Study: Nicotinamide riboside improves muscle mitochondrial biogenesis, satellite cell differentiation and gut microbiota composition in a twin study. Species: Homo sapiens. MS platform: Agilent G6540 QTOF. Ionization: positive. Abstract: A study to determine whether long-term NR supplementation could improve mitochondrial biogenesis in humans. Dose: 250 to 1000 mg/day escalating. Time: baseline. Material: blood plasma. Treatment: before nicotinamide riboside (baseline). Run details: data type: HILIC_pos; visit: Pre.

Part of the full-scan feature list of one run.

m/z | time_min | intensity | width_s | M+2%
322.284 | 8.08 | 6.7e2 | 14 | -
377.323 | 8.08 | 4.2e2 | 5 | -
378.320 | 8.08 | 4.1e2 | 7 | -
104.071 | 8.09 | 8.9e2 | 10 | -
225.131 | 8.09 | 6.1e2 | 16 | -
218.979 | 8.10 | 1.3e3 | 11 | -
279.160 | 8.10 | 3.9e2 | 2 | -
516.822 | 8.12 | 8.2e2 | 5 | -
64.015 | 8.13 | 1.4e3 | 9 | -
282.905 | 8.13 | 1.4e3 | 9 | -
323.932 | 8.13 | 1.2e3 | 10 | -
193.142 | 8.13 | 6.7e2 | 7 | -
480.796 | 8.13 | 4.2e2 | 5 | -
490.818 | 8.13 | 3.9e2 | 5 | -
318.877 | 8.15 | 2.2e3 | 5 | -
385.902 | 8.15 | 1.2e3 | 5 | -
474.833 | 8.15 | 1.2e3 | 3 | -
578.792 | 8.15 | 7.6e2 | 4 | -
412.863 | 8.15 | 6.7e2 | 6 | -
90.935 | 8.15 | 3.9e2 | 6 | -
448.835 | 8.16 | 1.9e3 | 4 | -
344.875 | 8.16 | 1.4e3 | 4 | -
364.958 | 8.16 | 4.7e2 | 13 | -
422.833 | 8.16 | 4.6e2 | 4 | -
312.362 | 8.17 | 4.9e2 | 25 | -
245.916 | 8.17 | 4.1e2 | 16 | -
84.960 | 8.18 | 1.2e3 | 6 | -
386.864 | 8.18 | 1.2e3 | 7 | -
391.860 | 8.18 | 6.6e2 | 4 | -
413.265 | 8.18 | 4.6e2 | 30 | -
571.458 | 8.18 | 4.1e2 | 7 | -
307.910 | 8.19 | 5.8e2 | 10 | -
235.000 | 8.20 | 1.4e3 | 30 | -
237.235 | 8.20 | 7.2e2 | 7 | -
384.402 | 8.20 | 6.6e2 | 13 | -
427.890 | 8.20 | 6.3e2 | 10 | -
145.076 | 8.20 | 5.9e2 | 6 | -
378.325 | 8.20 | 4.4e2 | 7 | -
266.889 | 8.20 | 3.9e2 | 5 | -
152.947 | 8.21 | 8.3e2 | 10 | -
340.354 | 8.21 | 4.3e2 | 5 | -
350.891 | 8.22 | 7.3e2 | 8 | -
364.343 | 8.22 | 5.2e2 | 6 | -
272.234 | 8.22 | 3.9e2 | 12 | -
483.409 | 8.23 | 5.8e2 | 42 | -
177.957 | 8.24 | 6.0e2 | 10 | -
242.221 | 8.24 | 4.2e2 | 3 | -
162.125 | 8.25 | 4.1e2 | 5 | -
211.003 | 8.27 | 5.5e2 | 13 | -
227.174 | 8.28 | 6.6e2 | 18 | -
266.222 | 8.29 | 5.1e2 | 18 | -
428.336 | 8.29 | 4.5e2 | 20 | -
394.161 | 8.30 | 8.9e2 | 7 | -
243.287 | 8.30 | 4.2e2 | 25 | -
439.382 | 8.31 | 7.3e2 | 5 | -
271.917 | 8.31 | 5.9e2 | 13 | -
378.320 | 8.31 | 5.3e2 | 16 | -
354.932 | 8.32 | 3.9e2 | 7 | -
468.390 | 8.33 | 8.7e2 | 18 | -
229.199 | 8.33 | 5.7e2 | 4 | -
261.960 | 8.34 | 4.4e2 | 13 | -
157.170 | 8.34 | 4.4e2 | 4 | -
316.321 | 8.35 | 5.1e2 | 7 | -
136.931 | 8.35 | 4.6e2 | 9 | -
565.565 | 8.36 | 4.8e2 | 27 | -
239.148 | 8.36 | 4.2e2 | 14 | -
239.082 | 8.37 | 5.2e2 | 5 | -
183.945 | 8.37 | 4.2e2 | 4 | -
157.133 | 8.37 | 3.9e2 | 4 | -
129.102 | 8.38 | 6.6e2 | 18 | -
336.322 | 8.38 | 6.5e2 | 13 | -
229.198 | 8.38 | 5.6e2 | 20 | -
226.180 | 8.38 | 5.5e2 | 7 | -
395.357 | 8.38 | 5.1e2 | 11 | -
503.960 | 8.39 | 9.7e2 | 3 | -
149.023 | 8.39 | 8.6e2 | 6 | -
193.974 | 8.39 | 8.0e2 | 20 | -
325.200 | 8.39 | 4.9e2 | 28 | -
203.063 | 8.39 | 4.4e2 | 20 | -
151.035 | 8.39 | 3.9e2 | 6 | -
378.980 | 8.40 | 1.4e3 | 3 | -
225.132 | 8.41 | 6.0e2 | 31 | -
111.055 | 8.41 | 4.8e2 | 9 | -
707.488 | 8.41 | 4.6e2 | 18 | -
150.112 | 8.41 | 3.9e2 | 5 | -
211.086 | 8.42 | 4.7e2 | 11 | -
136.930 | 8.43 | 4.9e2 | 4 | -
527.433 | 8.43 | 4.7e2 | 40 | -
658.508 | 8.43 | 4.5e2 | 16 | -
272.231 | 8.44 | 4.6e2 | 4 | -
137.070 | 8.45 | 5.2e2 | 15 | -
90.935 | 8.45 | 4.7e2 | 10 | -
123.055 | 8.45 | 4.0e2 | 7 | -
284.297 | 8.48 | 5.1e2 | 6 | -
147.983 | 8.48 | 4.6e2 | 2 | -
208.169 | 8.49 | 3.8e2 | 14 | -
218.981 | 8.50 | 1.3e3 | 13 | -
308.292 | 8.50 | 5.0e2 | 20 | -
115.086 | 8.50 | 4.6e2 | 6 | -
614.483 | 8.51 | 8.0e2 | 6 | -
